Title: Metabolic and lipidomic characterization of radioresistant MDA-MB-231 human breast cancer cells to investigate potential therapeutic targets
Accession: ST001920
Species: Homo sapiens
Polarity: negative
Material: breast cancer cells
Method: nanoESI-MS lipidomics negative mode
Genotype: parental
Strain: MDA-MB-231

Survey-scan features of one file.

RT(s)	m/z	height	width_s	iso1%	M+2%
92	630.9	3.5e3	7	-	-
92	819.4	3.2e3	5	65	-
92	911.6	2.6e3	5	-	-
93	1012.7	3.6e3	4	64	-
93	862.7	3.0e3	5	-	-
93	581.8	3.8e3	2	-	-
93	613.3	3.6e3	1	-	-
93	837.7	2.8e3	5	-	-
93	766.6	2.7e3	7	-	-
93	621.0	2.5e3	12	-	-
93	746.8	2.5e3	2	-	-
93	805.7	4.1e3	10	-	-
93	833.7	4.0e3	14	-	-
93	833.5	3.5e3	6	-	-
93	631.9	3.5e3	3	-	-
93	762.5	3.3e3	7	-	-
93	512.1	2.9e3	8	-	-
93	538.3	5.3e3	1	-	-
93	558.2	5.0e3	5	-	-
93	612.8	4.6e3	3	-	-
93	552.2	4.0e3	7	-	-
93	1067.6	3.1e3	5	-	-
93	617.3	3.0e3	6	-	-
93	1039.9	2.8e3	9	-	-
93	630.3	2.8e3	9	-	-
93	512.4	2.6e3	3	-	-
93	790.0	2.6e3	1	-	-
93	1014.6	2.5e3	5	-	-
93	610.0	6.7e3	6	-	-
93	595.5	4.2e3	5	-	-
93	589.4	4.0e3	4	-	-
93	615.5	3.4e3	2	-	-
93	844.5	3.0e3	4	-	-
93	821.5	2.5e3	3	73	-
93	648.1	2.4e3	8	-	-
93	863.7	6.1e3	3	-	-
93	818.4	5.5e3	5	-	-
93	583.7	5.1e3	3	-	-
93	540.1	4.4e3	6	-	-
93	618.1	3.3e3	4	-	-
93	835.6	5.8e3	3	73	-
93	551.1	4.0e3	9	-	-
93	600.1	2.8e3	12	-	-
93	617.8	2.5e3	2	-	-
93	511.3	6.7e3	2	-	-
93	759.5	5.2e3	3	-	-
93	1088.6	2.5e3	12	-	-
94	552.2	3.7e3	8	-	-
94	1038.8	3.3e3	4	-	-
94	549.1	3.2e3	14	-	-
94	746.6	2.8e3	6	-	-
94	596.2	6.4e3	5	-	-
94	568.2	5.5e3	4	-	-
94	567.1	4.6e3	4	-	-
94	834.5	3.9e3	9	-	-
94	590.0	3.3e3	5	-	-
94	775.7	3.0e3	4	-	-
94	748.6	5.5e3	3	-	-
94	533.1	3.4e3	13	-	-
94	774.5	3.0e3	6	-	-
94	630.2	2.6e3	2	-	-
94	581.5	2.5e3	2	-	-
94	578.1	4.9e3	4	-	-
94	776.7	3.0e3	4	-	-
94	634.0	2.8e3	3	-	-
94	598.2	2.5e3	8	-	-
94	620.0	2.4e3	9	-	-
94	595.5	5.8e3	2	-	-
94	718.7	5.1e3	2	-	-
94	758.7	3.2e3	1	-	-
94	1066.5	3.0e3	19	-	-
94	615.8	5.6e3	8	-	-
94	612.3	4.7e3	4	-	-
94	831.6	3.8e3	5	-	-
94	569.2	2.9e3	1	-	-
94	1063.3	2.8e3	11	95	-
94	1039.6	2.7e3	5	-	-
94	883.4	2.7e3	1	-	-
94	557.2	4.9e3	6	-	-
94	611.6	4.6e3	3	-	-
94	577.3	3.8e3	4	-	-
94	551.1	3.7e3	13	-	-
94	1064.8	3.2e3	26	-	-
95	719.6	4.5e3	1	37	-
95	774.6	4.3e3	7	-	-
95	630.8	3.8e3	4	-	-
95	764.5	2.7e3	9	-	-
95	820.5	2.6e3	4	-	-
95	733.5	2.4e3	3	-	-
95	808.0	6.7e3	17	-	-
95	863.6	6.2e3	3	-	-
95	805.4	3.8e3	4	-	-
95	804.9	3.6e3	8	-	-
95	1062.6	2.7e3	21	-	-
95	619.1	2.7e3	10	-	-
95	606.0	2.5e3	3	-	-
95	761.4	5.6e3	13	-	-
95	761.1	5.2e3	3	-	-
95	831.9	3.4e3	7	-	-
95	614.1	3.3e3	6	-	-
95	633.1	3.3e3	8	-	-
95	1041.6	3.1e3	9	86	-
95	1068.9	2.5e3	7	76	-
95	551.8	2.5e3	3	-	-
95	606.4	3.9e3	13	-	-
95	750.6	3.1e3	4	-	-
95	816.5	2.7e3	6	-	-
95	533.5	2.5e3	2	-	-
95	888.6	5.2e3	4	-	-
95	534.2	4.2e3	2	-	-
95	591.1	3.7e3	5	-	-
95	508.5	3.4e3	4	-	-
95	804.4	2.9e3	2	-	-
95	575.0	2.5e3	3	-	-
95	835.6	5.8e3	5	-	-
95	540.1	4.1e3	6	-	-
95	1014.6	3.4e3	5	61	-
95	716.6	2.8e3	7	-	-
95	1069.1	2.6e3	14	-	-
95	620.3	2.5e3	5	-	-
95	509.1	6.8e3	9	-	-
95	611.8	6.4e3	7	-	-
95	818.5	4.8e3	4	78	-
95	838.4	3.4e3	6	-	-
95	557.5	3.0e3	5	-	-
96	808.8	6.5e3	5	-	-
96	559.9	6.0e3	5	-	-
96	718.6	5.7e3	3	-	-
96	556.8	5.6e3	4	-	-
96	859.6	3.0e3	4	47	-
96	791.5	2.9e3	10	-	-
96	804.3	2.6e3	5	-	-
96	582.8	6.5e3	3	-	-
96	789.8	4.6e3	2	-	-
96	864.6	4.3e3	5	-	-
96	784.1	4.1e3	9	-	-
96	1040.5	3.7e3	5	-	-
96	580.4	3.6e3	7	-	-
96	581.1	3.4e3	12	-	-
96	792.5	3.1e3	8	-	-
96	512.0	2.7e3	5	-	-
96	624.1	2.5e3	9	-	-
96	622.1	2.4e3	4	-	-
96	757.8	4.7e3	5	-	-
96	1068.6	4.2e3	3	-	-
96	632.1	3.6e3	10	-	-
96	533.8	3.3e3	4	-	-
96	776.2	2.6e3	1	-	-
96	512.3	2.5e3	1	-	-
96	508.6	5.4e3	3	-	-
96	805.5	4.3e3	8	-	-
96	594.8	4.1e3	1	-	-
96	777.5	3.3e3	5	-	-
96	745.6	3.1e3	2	-	-
96	592.9	3.1e3	1	-	-
96	790.4	5.9e3	7	-	-
96	595.1	5.5e3	5	-	-
96	818.4	4.6e3	3	-	-
96	718.8	4.2e3	1	-	-
96	534.1	3.8e3	10	-	-
96	762.3	3.5e3	9	-	-
96	749.7	3.4e3	3	-	-
96	844.5	2.9e3	6	78	-
96	568.2	5.5e3	2	-	-
96	511.3	4.8e3	1	-	-
96	775.6	3.4e3	6	-	-
96	833.2	3.3e3	5	-	-
96	1086.4	2.6e3	5	-	-
96	578.1	4.8e3	6	-	-
96	719.6	3.5e3	7	-	-
96	776.5	3.4e3	6	-	-
96	551.4	3.0e3	4	-	-
96	812.4	3.0e3	6	-	-
97	588.0	5.6e3	10	-	-
97	590.1	4.3e3	14	-	-
97	612.4	3.5e3	1	-	-
97	596.8	3.0e3	6	-	-
97	576.9	2.9e3	3	-	-
97	746.5	2.7e3	2	-	-
97	642.4	2.7e3	4	-	-
97	616.1	6.6e3	8	-	-
97	612.1	5.6e3	14	-	-
97	592.2	3.8e3	6	-	-
97	806.4	3.8e3	8	-	-
97	613.2	3.6e3	4	-	-
97	862.6	2.9e3	9	-	-
97	844.5	2.8e3	5	-	-
97	1012.5	2.6e3	8	-	-
97	911.6	2.5e3	8	-	-
97	761.3	5.6e3	3	-	-
97	508.2	2.7e3	9	-	-
97	579.5	3.0e3	3	-	-
97	839.5	2.7e3	2	-	-
97	509.1	6.8e3	11	-	-
97	758.1	5.2e3	15	-	-
97	616.7	4.2e3	6	-	-
97	819.6	3.5e3	3	-	-
97	613.7	3.0e3	4	-	-
97	606.8	6.8e3	4	55	-
97	750.5	3.8e3	2	-	-
